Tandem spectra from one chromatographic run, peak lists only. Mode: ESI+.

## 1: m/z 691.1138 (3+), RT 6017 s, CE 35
366.9457 [467]  402.3329 [363]  446.2687 [297]  449.1036 [272]  517.6035 [501]  556.5235 [339]  561.5398 [265]  585.5030 [399]  603.5350 [387]  645.3436 [409]  661.5059 [397]  662.4521 [353]  672.4467 [1000]  673.5716 [762]

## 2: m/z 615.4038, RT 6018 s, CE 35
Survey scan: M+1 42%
221.2133 [78]  261.1712 [53]  377.2198 [48]  389.4343 [44]  429.3713 [192]  497.5041 [54]  521.5004 [42]  523.3029 [56]  557.4948 [219]  579.5796 [51]  596.7991 [175]  597.4848 [1000]  598.4587 [54]

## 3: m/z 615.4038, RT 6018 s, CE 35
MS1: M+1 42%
221.1463 [66]  233.2497 [47]  261.1563 [50]  363.3411 [48]  377.3962 [47]  389.3855 [52]  429.3790 [224]  523.5297 [52]  539.5099 [44]  556.7926 [52]  557.5155 [158]  558.5227 [63]  597.4394 [1000]  598.4631 [310]

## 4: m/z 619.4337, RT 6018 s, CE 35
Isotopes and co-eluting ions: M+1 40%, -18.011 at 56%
221.1850 [124]  311.2271 [94]  325.3677 [79]  352.2586 [1000]  353.4327 [122]  365.4327 [87]  378.4069 [95]  389.3964 [81]  472.3436 [177]  491.1566 [171]  526.4032 [212]  538.4649 [599]  600.4880 [374]  601.4317 [247]

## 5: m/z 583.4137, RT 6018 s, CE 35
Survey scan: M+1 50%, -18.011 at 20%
239.2715 [125]  317.0760 [176]  347.4086 [133]  425.4459 [186]  490.4708 [405]  491.5018 [452]  498.0952 [125]  524.8722 [220]  525.7838 [255]  527.5213 [134]  529.6766 [144]  537.5803 [128]  564.5435 [1000]  565.5172 [997]

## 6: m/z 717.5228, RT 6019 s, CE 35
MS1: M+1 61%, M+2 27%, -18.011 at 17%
323.0551 [147]  349.3205 [215]  493.7101 [120]  519.5417 [181]  533.4772 [177]  545.5581 [201]  547.2723 [193]  568.0096 [135]  583.7262 [133]  657.6624 [145]  659.6036 [393]  674.6624 [158]  698.4156 [117]  699.5151 [1000]

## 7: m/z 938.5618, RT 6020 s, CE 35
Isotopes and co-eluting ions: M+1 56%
417.1703 [86]  471.4779 [118]  557.5585 [100]  575.5402 [115]  721.6324 [113]  739.4971 [285]  878.5875 [50]  885.4258 [174]  893.2806 [77]  894.0271 [56]  901.7578 [88]  903.5015 [1000]  919.6802 [241]  920.7947 [118]

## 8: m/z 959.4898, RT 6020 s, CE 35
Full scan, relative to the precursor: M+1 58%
471.3799 [70]  527.3081 [98]  795.5984 [1000]  940.6326 [70]

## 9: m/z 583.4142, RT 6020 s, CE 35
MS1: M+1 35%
239.1122 [180]  289.0630 [135]  337.1512 [134]  343.3850 [111]  385.2766 [129]  471.5179 [188]  490.3766 [433]  491.5683 [235]  524.9307 [180]  528.6094 [154]  539.1292 [188]  554.8152 [115]  564.4266 [758]  565.4597 [1000]

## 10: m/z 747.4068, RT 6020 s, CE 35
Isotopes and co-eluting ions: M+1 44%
463.5250 [303]  469.2142 [343]  516.2858 [160]  529.8857 [174]  535.3764 [1000]  536.4107 [874]  563.3688 [137]  584.8701 [280]  608.4696 [185]  690.6965 [162]  702.6684 [186]  703.6918 [173]  730.3991 [562]  731.0191 [164]

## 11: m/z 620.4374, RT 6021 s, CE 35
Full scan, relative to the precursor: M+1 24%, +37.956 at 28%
221.1977 [101]  352.3303 [334]  353.3904 [472]  379.2991 [121]  390.4749 [110]  491.3194 [117]  492.3156 [115]  527.3911 [180]  539.4413 [274]  561.4445 [265]  583.4116 [155]  601.4923 [1000]  602.5070 [298]  603.4410 [110]

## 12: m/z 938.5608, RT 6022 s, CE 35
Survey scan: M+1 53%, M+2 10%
431.4055 [332]  471.3082 [268]  557.1166 [167]  575.6042 [304]  659.3756 [366]  685.5974 [218]  739.6223 [810]  885.6650 [269]  891.4107 [337]  892.2963 [281]  893.6365 [187]  903.4600 [1000]  919.8522 [758]  920.6450 [397]

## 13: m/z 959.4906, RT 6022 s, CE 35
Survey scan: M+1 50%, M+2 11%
471.3499 [58]  527.4108 [72]  795.4715 [1000]  940.7512 [54]

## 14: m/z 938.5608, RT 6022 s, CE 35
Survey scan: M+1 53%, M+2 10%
453.4357 [52]  471.3860 [156]  557.5944 [73]  575.5278 [152]  721.6238 [131]  739.4774 [403]  885.5703 [227]  903.4459 [1000]

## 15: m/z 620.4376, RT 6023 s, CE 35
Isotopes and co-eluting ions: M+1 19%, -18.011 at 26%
221.1596 [111]  311.2505 [111]  352.2019 [399]  353.3161 [430]  392.3625 [114]  393.4156 [99]  491.2042 [94]  527.0779 [150]  539.5746 [157]  561.5013 [241]  583.4774 [126]  593.4351 [88]  601.5009 [1000]  602.5469 [322]

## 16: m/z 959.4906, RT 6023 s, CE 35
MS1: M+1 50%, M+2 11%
471.3730 [52]  527.3408 [75]  795.4976 [1000]  796.6121 [271]  941.7925 [86]

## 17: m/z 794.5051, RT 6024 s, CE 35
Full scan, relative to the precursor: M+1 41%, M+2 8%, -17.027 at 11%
539.1917 [94]  554.8616 [91]  568.7178 [141]  581.5619 [145]  601.7859 [137]  613.4872 [1000]  614.1751 [95]  626.3967 [101]  633.6450 [110]  659.7598 [91]  692.7735 [93]  750.7733 [99]  758.3619 [120]  775.9730 [248]

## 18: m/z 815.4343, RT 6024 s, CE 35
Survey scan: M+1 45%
347.2111 [192]  507.2670 [413]  521.0392 [156]  537.3134 [1000]  565.2881 [930]  602.5530 [181]  642.4304 [222]  727.9776 [176]  756.8668 [207]  757.5886 [205]  761.5781 [135]  796.2820 [514]  797.4852 [513]  798.4941 [205]

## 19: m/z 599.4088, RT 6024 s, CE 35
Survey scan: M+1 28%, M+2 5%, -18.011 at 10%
221.1498 [165]  299.1670 [114]  392.2957 [107]  415.3950 [208]  432.3968 [125]  508.4149 [242]  509.3478 [156]  542.6938 [110]  557.6806 [125]  564.5053 [136]  567.4160 [103]  582.4773 [1000]  583.4865 [596]  585.5782 [112]

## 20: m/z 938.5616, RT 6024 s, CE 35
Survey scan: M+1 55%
453.3747 [48]  471.4561 [167]  557.4380 [71]  575.5053 [151]  703.5475 [57]  721.5753 [107]  739.4350 [483]  867.5906 [61]  885.3848 [238]  902.8864 [84]  903.5079 [1000]  904.4277 [48]  920.7888 [73]  921.7816 [62]

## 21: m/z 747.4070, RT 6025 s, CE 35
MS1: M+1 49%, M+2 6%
406.2155 [242]  469.3198 [342]  470.2654 [350]  481.6740 [177]  535.2706 [652]  536.3924 [277]  579.7775 [132]  583.4504 [683]  589.4098 [138]  608.4881 [142]  663.7803 [213]  701.5325 [142]  729.5759 [181]  730.5716 [1000]

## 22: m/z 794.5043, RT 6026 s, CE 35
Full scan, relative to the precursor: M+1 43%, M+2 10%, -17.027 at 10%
415.3053 [92]  471.0494 [105]  503.1936 [94]  506.4006 [154]  571.5986 [113]  613.5276 [1000]  621.7631 [131]  677.8148 [131]  724.6750 [120]  737.5164 [149]  751.7283 [168]  775.7103 [106]  776.7894 [252]  777.4378 [126]

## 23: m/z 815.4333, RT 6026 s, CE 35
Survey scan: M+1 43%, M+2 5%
347.1306 [199]  487.3002 [132]  507.2790 [847]  537.3530 [298]  559.4351 [119]  565.4424 [687]  626.5181 [111]  635.5652 [101]  755.5037 [167]  758.9957 [102]  768.4202 [114]  769.8123 [119]  796.4739 [418]  797.6533 [1000]

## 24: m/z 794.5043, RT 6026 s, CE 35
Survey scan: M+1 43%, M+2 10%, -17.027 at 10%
537.7761 [142]  613.6232 [1000]  614.7651 [205]  631.5908 [138]  661.8442 [195]  665.7313 [134]  679.4243 [180]  735.7034 [136]  737.8759 [183]  749.7070 [458]  751.9184 [404]  776.0681 [149]  776.7431 [234]  777.6936 [237]

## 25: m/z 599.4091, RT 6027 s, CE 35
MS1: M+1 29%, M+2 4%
209.1300 [121]  221.2013 [110]  299.2632 [89]  363.2820 [162]  375.3245 [113]  491.1653 [138]  508.4854 [259]  509.5147 [333]  557.3687 [100]  558.5474 [104]  564.6750 [117]  565.5413 [136]  582.7037 [528]  583.5739 [1000]

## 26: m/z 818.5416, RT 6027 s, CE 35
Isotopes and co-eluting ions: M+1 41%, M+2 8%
349.1159 [93]  469.2497 [159]  505.4892 [84]  515.2596 [134]  535.1110 [133]  540.4887 [160]  566.8157 [96]  568.4364 [78]  618.2936 [88]  656.4200 [102]  732.1307 [176]  740.4006 [89]  768.5507 [160]  800.5932 [1000]

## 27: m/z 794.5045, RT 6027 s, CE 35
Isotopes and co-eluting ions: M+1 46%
299.3570 [125]  495.4019 [177]  501.4186 [212]  515.3194 [105]  603.6285 [279]  613.5551 [1000]  669.4710 [232]  683.9195 [152]  733.0888 [107]  749.8051 [272]  751.8703 [134]  759.2527 [151]  776.3329 [225]  777.7189 [515]

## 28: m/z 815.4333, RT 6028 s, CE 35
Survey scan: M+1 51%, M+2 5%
306.9012 [163]  347.1466 [122]  507.2150 [782]  508.2313 [249]  537.5409 [183]  565.3775 [1000]  566.5847 [202]  681.4781 [157]  703.4763 [142]  717.5101 [229]  745.5354 [129]  787.9990 [161]  797.6486 [857]  798.7221 [621]

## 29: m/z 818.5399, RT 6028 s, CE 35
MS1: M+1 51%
311.2574 [50]  491.4746 [72]  505.4545 [56]  539.4695 [66]  562.7026 [49]  566.9415 [118]  568.6014 [98]  656.4665 [85]  672.8782 [50]  718.4472 [64]  758.8807 [84]  759.5793 [68]  786.3530 [48]  800.5676 [1000]

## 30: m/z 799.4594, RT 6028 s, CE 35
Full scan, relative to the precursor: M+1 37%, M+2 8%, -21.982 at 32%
331.3159 [92]  491.3867 [1000]  519.4166 [102]  521.4025 [192]  549.3948 [373]  781.6114 [110]

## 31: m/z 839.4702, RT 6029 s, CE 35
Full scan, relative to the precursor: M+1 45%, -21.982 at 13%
471.3827 [434]  527.3536 [506]  541.6057 [162]  651.9898 [205]  657.5503 [1000]  675.6309 [561]  706.9962 [160]  727.5269 [166]  780.8773 [173]  793.6650 [151]  795.5834 [152]  802.7999 [181]  820.8150 [341]  821.6475 [429]

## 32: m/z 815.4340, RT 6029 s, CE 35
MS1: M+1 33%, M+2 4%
347.3337 [217]  507.2963 [859]  508.3408 [406]  535.3120 [141]  536.7651 [172]  537.4317 [406]  538.2210 [198]  565.3777 [1000]  566.4406 [255]  717.5323 [132]  755.5368 [136]  797.5355 [948]  798.5731 [306]  799.6157 [138]

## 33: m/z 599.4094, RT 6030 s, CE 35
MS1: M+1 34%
221.1450 [103]  273.2657 [140]  391.3602 [132]  430.4575 [102]  506.5943 [133]  507.4969 [235]  539.4572 [268]  540.5657 [95]  553.4316 [138]  562.8537 [91]  567.2245 [93]  571.3638 [359]  580.3913 [399]  581.4669 [1000]

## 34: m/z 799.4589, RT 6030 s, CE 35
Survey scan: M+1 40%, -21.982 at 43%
331.2916 [111]  491.4031 [1000]  519.3875 [121]  521.2971 [161]  549.4172 [387]  781.5827 [150]

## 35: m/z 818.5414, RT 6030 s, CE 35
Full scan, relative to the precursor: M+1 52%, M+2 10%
375.0309 [89]  489.4770 [116]  537.6383 [104]  539.3490 [118]  557.6260 [92]  619.1334 [99]  629.2059 [121]  644.3766 [87]  660.0835 [96]  761.7498 [134]  773.6912 [337]  787.8040 [103]  800.6538 [193]  801.5549 [1000]

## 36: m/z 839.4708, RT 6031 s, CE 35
471.1742 [269]  527.4550 [328]  529.3303 [200]  651.5029 [187]  657.5538 [655]  658.7170 [229]  675.4422 [1000]  722.0226 [198]  747.2487 [179]  778.8170 [199]  779.5721 [188]  795.5485 [286]  820.8615 [370]  821.4749 [445]

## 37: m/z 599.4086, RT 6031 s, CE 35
221.2600 [114]  355.3436 [113]  391.4260 [147]  427.3826 [116]  431.3508 [129]  507.5594 [242]  539.5173 [325]  541.5569 [145]  553.3011 [152]  562.4832 [93]  563.4542 [155]  571.3782 [354]  580.4720 [548]  581.4672 [1000]

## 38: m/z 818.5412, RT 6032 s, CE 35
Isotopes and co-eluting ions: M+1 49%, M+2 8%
236.2280 [164]  411.2972 [172]  481.7809 [136]  509.4548 [222]  521.3536 [127]  657.5746 [137]  689.6728 [382]  757.6320 [188]  759.4860 [154]  761.6978 [174]  773.9050 [207]  774.9728 [244]  797.3391 [131]  801.4311 [1000]

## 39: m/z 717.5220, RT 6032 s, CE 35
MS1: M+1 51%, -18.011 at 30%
295.2689 [264]  387.3116 [275]  405.2877 [245]  437.4142 [483]  491.4395 [219]  504.3839 [479]  522.7147 [266]  529.4534 [322]  545.5428 [788]  617.6566 [235]  643.5733 [448]  699.2828 [898]  699.9138 [1000]  701.6721 [277]

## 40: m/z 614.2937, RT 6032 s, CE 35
463.3885 [56]  525.4975 [41]  535.4150 [78]  553.5243 [61]  555.5972 [53]  569.3501 [67]  571.1989 [70]  595.3785 [1000]  596.4940 [92]

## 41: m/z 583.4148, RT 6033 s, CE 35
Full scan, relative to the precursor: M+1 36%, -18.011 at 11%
221.2006 [84]  233.1792 [83]  377.3052 [81]  395.3888 [252]  415.3732 [144]  429.3771 [121]  451.4239 [95]  490.7031 [110]  491.5099 [351]  509.3726 [101]  523.6973 [93]  547.6441 [163]  565.5161 [1000]  566.6932 [251]

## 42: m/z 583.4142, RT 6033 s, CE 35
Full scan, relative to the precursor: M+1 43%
167.0354 [74]  221.2404 [71]  233.1507 [97]  363.3173 [83]  365.3731 [85]  377.3433 [256]  425.1465 [75]  429.3880 [131]  443.4781 [96]  491.5845 [383]  509.5368 [106]  527.3944 [138]  565.4927 [1000]  566.5565 [221]

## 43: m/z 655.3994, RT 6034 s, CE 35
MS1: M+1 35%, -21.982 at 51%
491.4981 [93]  505.4839 [56]  539.3854 [112]  549.4313 [252]  563.4437 [177]  597.4321 [1000]  636.5938 [111]  637.5862 [98]

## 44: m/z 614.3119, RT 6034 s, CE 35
289.2545 [51]  317.3555 [58]  361.2480 [40]  463.4180 [88]  541.2805 [48]  555.3006 [48]  571.5586 [133]  595.3452 [1000]  596.3776 [215]  597.0491 [57]

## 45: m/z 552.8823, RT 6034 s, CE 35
372.2032 [169]  433.5045 [183]  480.5423 [177]  489.9992 [248]  491.2883 [241]  492.4073 [169]  494.3058 [165]  495.5641 [235]  496.3038 [805]  505.3383 [250]  516.4590 [159]  521.4229 [169]  534.4247 [1000]  535.4326 [390]

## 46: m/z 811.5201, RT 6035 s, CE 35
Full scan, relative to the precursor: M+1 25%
310.7408 [620]  335.1595 [505]  356.1015 [635]  485.2434 [609]  497.4735 [934]  499.6768 [614]  520.2380 [606]  548.5433 [697]  764.6113 [582]  765.5005 [644]  767.5015 [835]  792.5676 [703]  793.3889 [1000]  793.9899 [942]

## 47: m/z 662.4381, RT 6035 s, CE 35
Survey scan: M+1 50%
475.1920 [102]  481.3724 [1000]  489.2490 [101]  502.4227 [89]  521.4559 [979]  526.5805 [109]  543.7355 [82]  603.4717 [165]  604.7823 [91]  605.5611 [202]  606.2773 [208]  635.7084 [103]  644.1965 [246]  645.0901 [302]

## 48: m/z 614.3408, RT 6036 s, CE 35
441.3000 [51]  463.4574 [226]  464.6711 [73]  525.4549 [48]  539.5613 [97]  555.5366 [58]  569.4467 [48]  570.4797 [97]  577.7685 [107]  593.4090 [55]  595.4429 [1000]  596.4870 [290]

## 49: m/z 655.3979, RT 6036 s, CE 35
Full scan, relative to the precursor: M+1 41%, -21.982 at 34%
491.4348 [54]  539.5751 [76]  549.3561 [127]  563.4183 [115]  597.4308 [1000]  636.5446 [192]  637.5930 [119]

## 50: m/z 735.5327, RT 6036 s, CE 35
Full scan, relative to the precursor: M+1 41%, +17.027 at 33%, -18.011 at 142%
319.3138 [103]  405.3572 [127]  509.5660 [159]  517.4606 [140]  559.4866 [103]  583.4045 [148]  633.9149 [188]  635.1305 [124]  645.7470 [111]  674.4616 [126]  677.2529 [172]  694.5807 [118]  697.9979 [97]  717.5269 [1000]

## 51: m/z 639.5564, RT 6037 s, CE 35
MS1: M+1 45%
373.2982 [62]  389.2943 [92]  535.3943 [138]  552.3372 [144]  579.3609 [303]  580.4169 [100]  581.5809 [119]  595.3646 [147]  596.3668 [106]  597.3764 [343]  607.3770 [110]  611.4760 [180]  621.3640 [1000]  622.4099 [70]

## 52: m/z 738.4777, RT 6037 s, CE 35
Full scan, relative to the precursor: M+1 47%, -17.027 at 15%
366.4298 [315]  407.8312 [354]  478.5616 [249]  572.3232 [302]  580.2435 [252]  584.4307 [272]  604.5403 [378]  639.4555 [394]  679.0124 [407]  681.7763 [319]  710.5519 [259]  719.9692 [1000]  720.7695 [686]  722.5356 [598]

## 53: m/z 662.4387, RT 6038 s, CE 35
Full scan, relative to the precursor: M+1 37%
350.1521 [262]  497.9724 [1000]  521.4354 [686]  527.0339 [291]  573.2831 [356]  589.8337 [269]  603.3891 [666]  604.7767 [721]  605.9606 [718]  620.3193 [237]  625.4421 [267]  634.2385 [238]  643.8965 [950]  644.5461 [682]

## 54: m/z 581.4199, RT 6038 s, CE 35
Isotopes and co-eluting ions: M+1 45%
377.3936 [79]  405.3750 [82]  433.2874 [92]  461.3973 [68]  469.4663 [79]  471.4964 [292]  489.5352 [718]  507.4847 [332]  525.5739 [165]  527.4949 [86]  537.4342 [88]  545.5305 [156]  562.7151 [138]  563.4944 [1000]

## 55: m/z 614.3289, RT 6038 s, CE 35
359.1558 [85]  369.2448 [57]  415.2778 [227]  455.2330 [74]  463.2922 [184]  553.7148 [82]  555.3255 [56]  567.3256 [72]  569.6882 [60]  577.5265 [62]  581.7342 [71]  595.4203 [1000]  596.5438 [251]  597.4838 [81]

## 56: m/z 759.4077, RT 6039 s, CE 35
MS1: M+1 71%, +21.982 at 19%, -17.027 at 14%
248.1486 [140]  307.9647 [241]  419.2390 [257]  481.3856 [256]  535.2250 [1000]  567.4095 [182]  587.5887 [311]  613.9532 [175]  649.6339 [164]  669.3028 [148]  701.7499 [220]  741.2430 [470]  741.8817 [300]  745.3856 [150]

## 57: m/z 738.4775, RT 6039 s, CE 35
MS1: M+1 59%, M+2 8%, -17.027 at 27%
237.1251 [395]  457.7681 [511]  520.5849 [373]  618.1413 [339]  651.6418 [457]  662.7978 [475]  678.6074 [338]  679.9404 [631]  696.0413 [401]  702.2359 [576]  703.0192 [297]  710.8770 [558]  719.6602 [1000]  720.5943 [958]

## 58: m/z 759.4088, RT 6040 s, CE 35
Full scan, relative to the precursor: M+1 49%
270.8142 [325]  291.1105 [416]  331.3347 [353]  446.0702 [245]  473.0203 [321]  481.3978 [511]  507.4767 [308]  535.3515 [1000]  587.3726 [254]  607.4993 [319]  633.7283 [250]  683.8799 [269]  699.7803 [258]  715.4189 [390]

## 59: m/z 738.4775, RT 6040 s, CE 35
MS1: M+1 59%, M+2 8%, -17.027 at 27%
321.3098 [388]  381.1642 [267]  471.2000 [367]  541.6933 [282]  549.2988 [319]  567.5079 [328]  575.3701 [455]  605.3353 [245]  622.1575 [233]  677.5757 [265]  681.8760 [284]  697.5084 [413]  720.6769 [808]  721.6077 [1000]

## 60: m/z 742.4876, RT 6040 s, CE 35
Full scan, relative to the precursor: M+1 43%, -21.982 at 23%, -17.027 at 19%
450.3887 [43]  462.4994 [54]  463.1525 [56]  465.2955 [232]  519.5287 [1000]  570.8367 [54]  581.3401 [46]  595.5516 [42]  598.3089 [51]  654.5566 [55]  698.7005 [43]  714.7741 [69]  724.5994 [281]  725.9312 [79]

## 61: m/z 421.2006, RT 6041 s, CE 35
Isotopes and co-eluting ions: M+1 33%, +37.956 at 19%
287.1891 [79]  325.1484 [83]  337.1732 [1000]

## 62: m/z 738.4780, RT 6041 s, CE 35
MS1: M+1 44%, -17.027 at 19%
531.8144 [387]  541.1447 [358]  549.4005 [338]  553.6528 [700]  556.5840 [421]  569.2411 [298]  575.4487 [731]  577.4504 [327]  621.1754 [385]  664.6940 [563]  667.4084 [483]  692.9234 [270]  720.9335 [263]  721.7133 [1000]

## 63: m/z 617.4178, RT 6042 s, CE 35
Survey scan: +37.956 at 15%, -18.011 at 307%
343.1378 [73]  377.2271 [83]  389.3474 [80]  417.3277 [165]  442.5043 [87]  490.3768 [77]  517.5303 [76]  558.3835 [365]  559.5687 [222]  575.9573 [82]  580.2390 [91]  589.6241 [94]  598.5699 [1000]  599.5817 [469]

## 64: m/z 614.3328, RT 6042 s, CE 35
265.1240 [54]  319.2501 [55]  415.3221 [71]  463.3555 [413]  522.4810 [47]  523.3929 [40]  553.5206 [178]  554.4894 [98]  555.3369 [77]  563.4572 [112]  564.3481 [120]  586.3951 [43]  595.3818 [1000]  596.5554 [303]

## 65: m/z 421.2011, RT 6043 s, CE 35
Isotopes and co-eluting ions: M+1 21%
287.0630 [75]  310.2060 [51]  313.1973 [50]  325.2972 [58]  336.3414 [74]  337.1797 [1000]  363.2325 [44]  392.2421 [45]

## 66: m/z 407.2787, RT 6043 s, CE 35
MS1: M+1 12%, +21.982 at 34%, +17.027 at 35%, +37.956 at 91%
129.1396 [202]  148.9753 [1000]  166.9539 [396]  273.1646 [64]  277.2065 [117]  278.9817 [244]  347.4220 [41]  349.3138 [45]  371.3417 [42]  389.3417 [379]

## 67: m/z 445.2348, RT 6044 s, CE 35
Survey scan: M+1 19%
273.1755 [86]  310.7626 [87]  315.2695 [130]  316.3120 [146]  340.8881 [134]  356.3258 [102]  357.2318 [103]  384.3020 [114]  399.1222 [195]  409.4523 [152]  426.3092 [805]  427.3345 [1000]  428.3457 [169]  429.0158 [763]

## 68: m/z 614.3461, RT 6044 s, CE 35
415.2476 [65]  463.2947 [243]  464.3611 [62]  508.1601 [50]  522.2363 [61]  553.5016 [166]  554.3405 [83]  563.4240 [241]  564.4942 [106]  567.4012 [81]  581.5307 [48]  585.5946 [45]  595.4200 [1000]  596.4633 [394]

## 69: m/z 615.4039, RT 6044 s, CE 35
343.2874 [104]  378.3681 [102]  393.4808 [134]  399.3860 [90]  416.4038 [174]  417.3767 [175]  430.2974 [92]  500.3628 [131]  505.2447 [99]  558.5759 [234]  573.1349 [151]  589.2081 [153]  598.4684 [1000]  599.4877 [654]

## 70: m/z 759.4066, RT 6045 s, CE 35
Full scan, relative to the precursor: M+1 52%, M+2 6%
287.1601 [191]  449.2969 [195]  479.3204 [392]  481.3036 [1000]  482.3933 [360]  519.5964 [301]  521.5775 [349]  536.5333 [418]  564.8318 [240]  633.3503 [279]  672.5186 [233]  741.6244 [636]  742.4542 [344]  743.2490 [286]

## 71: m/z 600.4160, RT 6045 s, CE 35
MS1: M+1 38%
209.1434 [189]  221.2724 [201]  223.2450 [187]  234.2414 [180]  299.2694 [167]  363.3978 [244]  365.3374 [153]  431.4583 [167]  507.3723 [446]  508.5418 [234]  557.6241 [268]  581.4168 [1000]  582.4311 [628]  585.4665 [199]

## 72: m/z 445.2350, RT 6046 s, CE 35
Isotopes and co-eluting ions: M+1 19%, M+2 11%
197.1126 [90]  239.2346 [119]  341.0760 [144]  353.1216 [79]  357.2001 [127]  369.4342 [135]  371.3913 [88]  384.2277 [98]  399.2222 [92]  409.2532 [260]  412.9931 [82]  426.4004 [720]  427.3187 [771]  428.9798 [1000]

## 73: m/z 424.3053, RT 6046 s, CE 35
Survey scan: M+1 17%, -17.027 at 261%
149.1348 [143]  241.1500 [120]  280.1805 [251]  287.2163 [143]  288.1947 [112]  339.2887 [168]  340.3986 [131]  356.3215 [114]  366.3714 [182]  379.3492 [121]  388.3914 [189]  405.3742 [981]  406.3519 [1000]  407.3148 [683]

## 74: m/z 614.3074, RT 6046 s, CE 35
415.2188 [68]  463.4074 [160]  464.4632 [56]  522.3502 [55]  540.5206 [47]  553.4119 [192]  554.3800 [69]  555.6001 [57]  563.4568 [161]  564.4891 [60]  567.6237 [56]  581.3036 [52]  595.4731 [1000]  596.4139 [393]

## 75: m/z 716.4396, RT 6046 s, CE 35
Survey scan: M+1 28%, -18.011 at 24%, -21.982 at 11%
358.2208 [368]  365.1342 [362]  441.0521 [256]  448.4130 [259]  496.2899 [410]  528.5450 [228]  567.2377 [421]  568.5131 [259]  592.9293 [240]  642.5917 [489]  654.5428 [292]  669.7516 [370]  697.5501 [1000]  698.9186 [583]

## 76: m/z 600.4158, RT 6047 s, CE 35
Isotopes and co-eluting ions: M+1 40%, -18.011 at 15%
209.0875 [140]  221.1827 [301]  223.2227 [156]  233.2157 [137]  299.3033 [119]  363.3894 [169]  431.3589 [181]  507.3875 [434]  539.2733 [124]  557.2424 [223]  563.4978 [186]  564.5392 [148]  581.5095 [1000]  582.5340 [710]

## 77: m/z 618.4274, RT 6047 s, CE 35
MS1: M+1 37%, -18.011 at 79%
207.0403 [101]  221.1648 [177]  223.1857 [127]  352.3079 [775]  389.4800 [83]  391.3086 [142]  437.4368 [232]  525.4083 [754]  526.4905 [273]  538.2652 [116]  581.6886 [112]  582.4695 [132]  599.5223 [1000]  600.5258 [587]

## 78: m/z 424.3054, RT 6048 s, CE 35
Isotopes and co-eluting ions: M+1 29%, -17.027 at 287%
217.1472 [108]  241.1549 [84]  280.2527 [140]  288.2534 [95]  322.2231 [101]  364.2414 [90]  365.3891 [149]  377.7084 [140]  379.3788 [100]  388.2631 [90]  396.2975 [100]  405.3740 [1000]  406.4120 [888]  407.2569 [281]

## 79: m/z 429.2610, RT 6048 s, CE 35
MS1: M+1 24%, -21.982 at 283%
169.1120 [300]  170.9646 [66]  185.0491 [63]  186.0977 [66]  189.0134 [93]  297.8393 [48]  301.2635 [446]  315.9991 [60]  317.1689 [1000]  341.0577 [111]  382.1820 [74]  410.3717 [84]  411.3110 [222]

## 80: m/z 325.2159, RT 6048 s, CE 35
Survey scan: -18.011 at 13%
247.1599 [679]  265.1797 [171]  268.1917 [49]  269.2574 [49]  279.2176 [1000]  281.3349 [200]  289.2832 [270]  307.1814 [450]

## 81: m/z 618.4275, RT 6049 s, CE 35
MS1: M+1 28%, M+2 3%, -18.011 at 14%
221.2432 [151]  225.2325 [63]  299.1257 [60]  352.3108 [404]  365.3710 [78]  377.1681 [62]  389.3717 [68]  437.3987 [89]  511.4290 [59]  525.4285 [1000]  526.6025 [111]  581.4722 [110]  599.4753 [836]  600.6098 [335]

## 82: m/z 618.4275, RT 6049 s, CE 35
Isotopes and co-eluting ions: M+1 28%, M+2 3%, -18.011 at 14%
221.0821 [230]  311.2887 [103]  325.2573 [145]  352.2661 [859]  353.4009 [124]  365.3413 [108]  389.3244 [93]  472.3393 [359]  526.4673 [190]  538.3723 [1000]  539.4890 [82]  583.5984 [84]  600.4878 [523]  601.4944 [289]

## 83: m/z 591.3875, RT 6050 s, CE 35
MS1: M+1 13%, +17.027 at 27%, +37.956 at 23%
184.0217 [106]  221.1089 [121]  285.0798 [125]  457.3188 [97]  517.2595 [125]  519.3366 [122]  529.7811 [275]  530.6732 [266]  531.5014 [485]  533.5478 [206]  545.4291 [211]  546.4358 [159]  572.5690 [1000]  573.5359 [793]

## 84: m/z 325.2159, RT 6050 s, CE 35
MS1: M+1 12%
247.1337 [662]  265.2065 [190]  268.2097 [54]  269.2203 [78]  279.2621 [1000]  281.3344 [220]  289.2038 [259]  307.1913 [412]

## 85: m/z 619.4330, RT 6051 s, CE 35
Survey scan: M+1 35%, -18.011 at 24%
221.1057 [145]  311.1891 [77]  325.2928 [125]  352.2440 [704]  353.3414 [141]  365.2415 [77]  389.3405 [63]  391.2766 [84]  472.4114 [224]  491.2936 [83]  526.4446 [208]  538.3835 [1000]  600.4282 [363]  601.4799 [167]

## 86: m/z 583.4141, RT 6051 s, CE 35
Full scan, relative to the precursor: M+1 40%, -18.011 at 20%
255.2202 [166]  375.2264 [143]  377.3057 [167]  393.1921 [145]  472.4594 [153]  490.5119 [410]  491.4708 [261]  527.1582 [154]  537.6207 [172]  540.9797 [150]  546.5942 [183]  554.8658 [179]  564.6140 [886]  565.5457 [1000]

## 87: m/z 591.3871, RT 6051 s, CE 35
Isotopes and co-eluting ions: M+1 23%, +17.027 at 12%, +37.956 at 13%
184.0677 [213]  316.3398 [108]  321.3105 [134]  367.0490 [221]  489.9446 [227]  490.5883 [363]  529.6136 [318]  530.4067 [466]  531.4540 [568]  532.5121 [322]  533.3605 [125]  554.4025 [105]  572.5026 [868]  573.5510 [1000]

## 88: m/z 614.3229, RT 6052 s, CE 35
463.4351 [96]  485.5106 [73]  540.4315 [75]  553.3505 [265]  554.4778 [111]  556.9678 [82]  563.3138 [165]  564.4116 [104]  567.5080 [82]  569.5648 [131]  571.4117 [132]  585.5167 [100]  595.4410 [1000]  596.4566 [370]

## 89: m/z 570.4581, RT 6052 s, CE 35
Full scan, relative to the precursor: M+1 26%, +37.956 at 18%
371.3190 [505]  380.2618 [131]  389.8119 [218]  445.3337 [114]  471.0404 [96]  482.4713 [138]  510.1648 [297]  527.6353 [170]  534.6705 [129]  538.3399 [420]  539.4026 [124]  551.5271 [782]  552.4323 [1000]  553.3474 [360]

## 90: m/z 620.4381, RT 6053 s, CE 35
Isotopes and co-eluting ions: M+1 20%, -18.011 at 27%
221.2484 [218]  225.1649 [129]  301.3403 [95]  325.2862 [112]  352.4291 [426]  353.3568 [586]  473.2992 [162]  491.1951 [242]  527.4940 [336]  539.4616 [481]  561.4749 [130]  583.5474 [214]  601.4429 [1000]  602.5307 [320]

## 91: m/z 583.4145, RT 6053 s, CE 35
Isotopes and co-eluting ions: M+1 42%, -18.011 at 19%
249.2274 [100]  255.2882 [157]  275.3049 [102]  413.4728 [106]  416.8141 [90]  483.8933 [102]  489.3255 [88]  490.4964 [321]  491.5535 [165]  523.4273 [122]  564.4913 [731]  565.4771 [1000]  566.2159 [84]  568.6243 [91]

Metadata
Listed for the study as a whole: Petroselinum crispum, blank sample
Instrument: LTQ-FT (Thermo Fisher Scientific)
This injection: treatment: cultivation shelf grown; organism: Petroselinum crispum; tissue: shoot; cultivar: Paramount
Title: LC-MS analysis of parsley
